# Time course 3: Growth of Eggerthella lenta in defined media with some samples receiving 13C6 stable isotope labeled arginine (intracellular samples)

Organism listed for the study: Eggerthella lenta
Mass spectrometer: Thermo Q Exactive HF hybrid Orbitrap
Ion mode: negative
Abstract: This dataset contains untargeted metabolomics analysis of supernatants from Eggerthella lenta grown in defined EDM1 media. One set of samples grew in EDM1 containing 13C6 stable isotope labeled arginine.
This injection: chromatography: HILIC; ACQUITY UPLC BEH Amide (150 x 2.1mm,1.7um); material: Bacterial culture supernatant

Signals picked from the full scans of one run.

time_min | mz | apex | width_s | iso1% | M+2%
1.30 | 101.9338 | 1.1e5 | 16 | - | -
1.30 | 326.0367 | 3.0e4 | 17 | - | -
1.30 | 261.8134 | 2.1e4 | 17 | - | -
1.30 | 189.9403 | 2.0e4 | 21 | - | -
1.30 | 357.8807 | 1.6e4 | 22 | - | -
1.31 | 142.9290 | 4.4e4 | 22 | - | -
1.31 | 256.1921 | 2.8e4 | 2 | - | -
1.31 | 171.9318 | 2.5e4 | 16 | - | -
1.31 | 153.8686 | 2.3e4 | 8 | - | -
1.31 | 270.9427 | 2.0e4 | 17 | - | -
1.31 | 365.8495 | 1.9e4 | 36 | - | -
1.31 | 171.0663 | 1.8e4 | 9 | - | -
1.31 | 200.8590 | 1.8e4 | 16 | - | -
1.31 | 175.9246 | 1.4e4 | 8 | - | -
1.32 | 145.9236 | 1.0e5 | 21 | 12 | 19
1.32 | 134.8947 | 8.3e4 | 10 | - | -
1.32 | 113.9262 | 7.3e4 | 20 | - | -
1.32 | 143.0713 | 5.4e4 | 4 | - | -
1.32 | 91.0194 | 5.3e4 | 21 | - | -
1.32 | 227.8946 | 5.1e4 | 9 | - | -
1.32 | 174.9262 | 4.8e4 | 9 | - | -
1.32 | 117.9191 | 4.3e4 | 17 | - | -
1.32 | 231.9973 | 4.2e4 | 50 | - | -
1.32 | 119.9076 | 3.6e4 | 9 | - | -
1.32 | 118.9269 | 3.6e4 | 10 | - | -
1.32 | 165.8946 | 3.5e4 | 10 | - | -
1.32 | 223.9086 | 2.4e4 | 10 | - | -
1.32 | 142.9442 | 2.3e4 | 19 | - | -
1.32 | 190.9183 | 2.3e4 | 5 | - | -
1.32 | 264.8890 | 1.5e4 | 32 | - | -
1.34 | 305.1720 | 1.5e5 | 3 | - | -
1.34 | 278.1530 | 6.2e4 | 3 | - | -
1.34 | 215.1289 | 6.0e4 | 2 | - | -
1.34 | 231.8701 | 3.3e4 | 25 | - | -
1.34 | 127.0401 | 1.7e4 | 7 | - | -
1.35 | 145.0870 | 3.6e4 | 3 | - | -
1.36 | 163.8974 | 1.2e5 | 9 | - | -
1.36 | 115.8980 | 2.1e4 | 13 | - | -
1.36 | 212.0862 | 2.0e4 | 6 | - | -
1.36 | 155.8657 | 1.9e4 | 8 | - | -
1.36 | 116.9053 | 1.8e4 | 20 | - | -
1.37 | 261.8926 | 8.0e4 | 24 | - | -
1.37 | 221.8425 | 7.6e4 | 23 | - | -
1.37 | 192.9002 | 2.5e4 | 8 | - | -
1.37 | 231.9455 | 2.4e4 | 20 | - | -
1.37 | 177.9032 | 2.3e4 | 10 | - | -
1.37 | 227.0714 | 1.6e4 | 4 | - | -
1.38 | 265.8511 | 1.6e5 | 9 | - | -
1.38 | 225.8974 | 1.6e5 | 9 | - | -
1.38 | 219.8455 | 1.3e5 | 9 | - | -
1.38 | 267.8481 | 1.0e5 | 9 | - | -
1.38 | 205.8398 | 9.8e4 | 8 | - | -
1.38 | 129.9363 | 7.1e4 | 10 | - | -
1.38 | 275.8799 | 6.7e4 | 9 | - | -
1.38 | 201.1132 | 6.6e4 | 3 | - | -
1.38 | 125.8731 | 5.9e4 | 8 | - | -
1.38 | 229.8743 | 5.6e4 | 9 | - | -
1.38 | 190.8814 | 3.9e4 | 12 | - | -
1.38 | 181.0507 | 3.8e4 | 6 | - | -
1.38 | 127.8703 | 3.5e4 | 8 | - | -
1.38 | 242.8877 | 3.3e4 | 9 | - | -
1.38 | 232.8589 | 3.1e4 | 23 | - | -
1.38 | 271.9214 | 2.6e4 | 9 | - | -
1.38 | 321.9039 | 1.5e4 | 16 | - | -
1.38 | 213.8735 | 1.4e4 | 7 | - | -
1.40 | 217.8656 | 1.5e5 | 9 | - | -
1.40 | 125.0244 | 9.7e4 | 3 | - | -
1.40 | 207.8369 | 9.7e4 | 8 | - | -
1.40 | 209.8339 | 3.7e4 | 8 | - | -
1.40 | 277.8769 | 3.2e4 | 9 | - | -
1.40 | 219.8626 | 2.8e4 | 7 | - | -
1.40 | 146.9724 | 2.7e4 | 9 | - | -
1.40 | 269.8452 | 2.3e4 | 10 | - | -
1.40 | 241.9137 | 1.9e4 | 4 | - | -
1.40 | 171.0775 | 1.4e4 | 3 | - | -
1.41 | 128.8781 | 2.3e4 | 31 | - | -
1.41 | 248.1295 | 2.1e4 | 6 | - | -
1.41 | 292.8701 | 1.8e4 | 20 | - | -
1.41 | 315.8933 | 1.7e4 | 16 | - | -
1.41 | 482.7899 | 1.5e4 | 26 | - | -
1.41 | 244.8846 | 1.5e4 | 7 | - | -
1.42 | 112.9876 | 3.1e4 | 5 | - | -
1.42 | 190.9387 | 2.3e4 | 9 | - | -
1.42 | 115.9237 | 1.8e4 | 11 | - | -
1.42 | 251.9131 | 1.8e4 | 4 | - | -
1.42 | 261.9418 | 1.7e4 | 6 | - | -
1.44 | 125.0972 | 2.7e4 | 3 | - | -
1.44 | 231.0123 | 2.3e4 | 5 | - | -
1.45 | 311.8818 | 1.5e5 | 3 | - | -
1.45 | 313.8789 | 1.4e5 | 3 | - | -
1.45 | 279.9681 | 1.0e5 | 3 | - | -
1.45 | 152.9961 | 9.1e4 | 4 | - | -
1.45 | 235.0014 | 8.3e4 | 3 | - | -
1.45 | 371.8932 | 7.7e4 | 3 | - | -
1.45 | 61.9976 | 4.7e4 | 9 | - | -
1.45 | 315.8758 | 4.7e4 | 2 | - | -
1.45 | 100.9260 | 4.3e4 | 4 | - | -
1.45 | 321.9111 | 4.0e4 | 4 | - | -
1.45 | 84.0091 | 3.2e4 | 15 | - | -
1.45 | 154.9931 | 3.0e4 | 4 | - | -
1.45 | 340.8547 | 2.9e4 | 18 | - | -
1.45 | 323.9079 | 2.7e4 | 2 | - | -
1.45 | 189.9212 | 2.5e4 | 7 | - | -
1.45 | 231.9423 | 2.3e4 | 7 | - | -
1.45 | 200.0024 | 1.6e4 | 8 | - | -
1.45 | 254.1399 | 1.5e4 | 4 | - | -
1.46 | 151.0400 | 6.0e4 | 7 | - | -
1.46 | 93.0346 | 1.8e4 | 8 | - | -
1.46 | 243.0445 | 1.7e4 | 3 | - | -
1.46 | 224.0221 | 1.4e4 | 3 | - | -
1.47 | 116.9209 | 1.1e5 | 12 | 9 | -
1.47 | 61.9796 | 3.7e4 | 11 | - | -
1.47 | 112.9637 | 3.7e4 | 8 | - | -
1.47 | 100.9534 | 3.0e4 | 6 | - | -
1.47 | 214.0811 | 1.4e4 | 16 | - | -
1.47 | 97.9314 | 1.4e4 | 15 | - | -
1.48 | 157.0506 | 2.1e5 | 4 | 8 | -
1.48 | 192.9325 | 2.8e4 | 13 | - | -
1.48 | 113.0608 | 2.7e4 | 4 | - | -
1.48 | 335.8913 | 2.7e4 | 22 | - | -
1.48 | 136.8946 | 2.0e4 | 25 | - | -
1.48 | 223.8395 | 1.7e4 | 20 | - | -
1.48 | 484.7907 | 1.6e4 | 15 | - | -
1.48 | 241.8843 | 1.4e4 | 7 | - | -
1.49 | 200.1293 | 1.5e5 | 3 | - | -
1.49 | 498.7846 | 1.6e4 | 29 | - | -
1.51 | 318.0444 | 1.8e5 | 6 | 12 | -
1.51 | 154.0146 | 1.5e5 | 6 | - | -
1.51 | 299.9192 | 1.0e5 | 46 | - | -
1.51 | 144.0302 | 9.3e4 | 6 | - | -
1.51 | 124.0040 | 8.1e4 | 6 | - | -
1.51 | 156.0303 | 4.8e4 | 6 | - | -
1.51 | 142.0146 | 4.6e4 | 6 | - | -
1.51 | 113.0076 | 3.7e4 | 17 | - | -
1.51 | 127.8703 | 3.1e4 | 35 | - | -
1.51 | 95.0252 | 2.7e4 | 10 | - | -
1.51 | 190.9184 | 2.7e4 | 18 | - | -
1.51 | 107.0503 | 2.5e4 | 4 | - | -
1.51 | 328.9166 | 2.2e4 | 6 | - | -
1.51 | 333.8387 | 2.0e4 | 10 | - | -
1.51 | 212.0635 | 1.9e4 | 41 | - | -
1.51 | 294.8308 | 1.9e4 | 8 | - | -
1.51 | 112.9810 | 1.7e4 | 12 | - | -
1.51 | 330.9136 | 1.6e4 | 6 | - | -
1.51 | 355.8498 | 1.5e4 | 35 | - | -
1.51 | 376.8129 | 1.5e4 | 25 | - | -
1.51 | 116.9518 | 1.5e4 | 43 | - | -
1.51 | 153.0669 | 1.5e4 | 4 | - | -
1.51 | 126.0196 | 1.4e4 | 6 | - | -
1.52 | 138.0561 | 1.9e5 | 3 | - | -
1.52 | 204.0514 | 1.7e5 | 6 | - | -
1.52 | 205.0354 | 1.5e5 | 5 | - | -
1.52 | 250.0569 | 1.4e5 | 6 | 15 | -
1.52 | 182.0460 | 8.4e4 | 3 | - | -
1.52 | 218.0308 | 7.0e4 | 6 | - | -
1.52 | 112.0040 | 6.0e4 | 6 | - | -
1.52 | 241.0122 | 4.7e4 | 7 | - | -
1.52 | 319.0284 | 3.3e4 | 4 | - | -
1.52 | 303.9763 | 2.3e4 | 4 | - | -
1.52 | 197.9633 | 2.3e4 | 15 | - | -
1.52 | 243.0093 | 1.6e4 | 7 | - | -
1.52 | 186.0408 | 1.5e4 | 8 | - | -
1.52 | 188.9459 | 1.5e4 | 7 | - | -
1.52 | 274.8902 | 1.4e4 | 12 | - | -
1.53 | 268.0312 | 6.9e4 | 6 | - | -
1.54 | 137.0244 | 2.1e5 | 10 | 9 | -
1.54 | 117.0557 | 7.5e4 | 5 | - | -
1.54 | 300.9199 | 1.7e4 | 15 | - | -
1.54 | 319.8275 | 1.4e4 | 8 | - | -
1.57 | 173.0819 | 1.6e5 | 4 | - | -
1.57 | 229.8743 | 5.0e4 | 12 | - | -
1.57 | 219.8627 | 2.2e4 | 11 | - | -
1.57 | 185.0821 | 1.5e4 | 4 | - | -
1.58 | 187.0249 | 2.1e5 | 4 | 10 | -
1.58 | 87.0200 | 7.8e4 | 4 | - | -
1.58 | 275.8799 | 5.8e4 | 12 | - | -
1.58 | 213.8735 | 1.4e4 | 11 | - | -
1.59 | 215.8686 | 1.7e5 | 12 | - | -
1.59 | 217.8656 | 1.1e5 | 12 | - | -
1.59 | 190.9763 | 4.1e4 | 34 | - | -
1.59 | 307.8560 | 4.1e4 | 23 | - | -
1.59 | 100.9534 | 2.9e4 | 5 | - | -
1.59 | 145.0871 | 1.9e4 | 7 | - | -
1.59 | 251.0410 | 1.7e4 | 6 | - | -
1.61 | 227.8946 | 4.0e4 | 12 | - | -
1.61 | 71.0139 | 2.8e4 | 6 | - | -
1.61 | 145.0507 | 2.7e4 | 5 | - | -
1.61 | 127.0401 | 1.7e4 | 7 | - | -
1.61 | 235.0209 | 1.5e4 | 4 | - | -
1.62 | 167.9318 | 6.7e4 | 5 | - | -
1.62 | 158.9392 | 1.6e4 | 9 | - | -
1.63 | 169.9288 | 2.5e4 | 4 | - | -
1.64 | 131.0425 | 9.9e4 | 3 | - | -
1.64 | 115.0764 | 3.7e4 | 5 | - | -
1.64 | 350.8682 | 2.2e4 | 32 | - | -
1.64 | 242.1399 | 1.4e4 | 3 | - | -
1.65 | 129.0194 | 8.2e4 | 7 | - | -
1.65 | 85.0659 | 7.8e4 | 10 | - | -
1.65 | 257.9335 | 7.7e4 | 11 | - | -
1.65 | 131.0652 | 5.7e4 | 5 | - | -
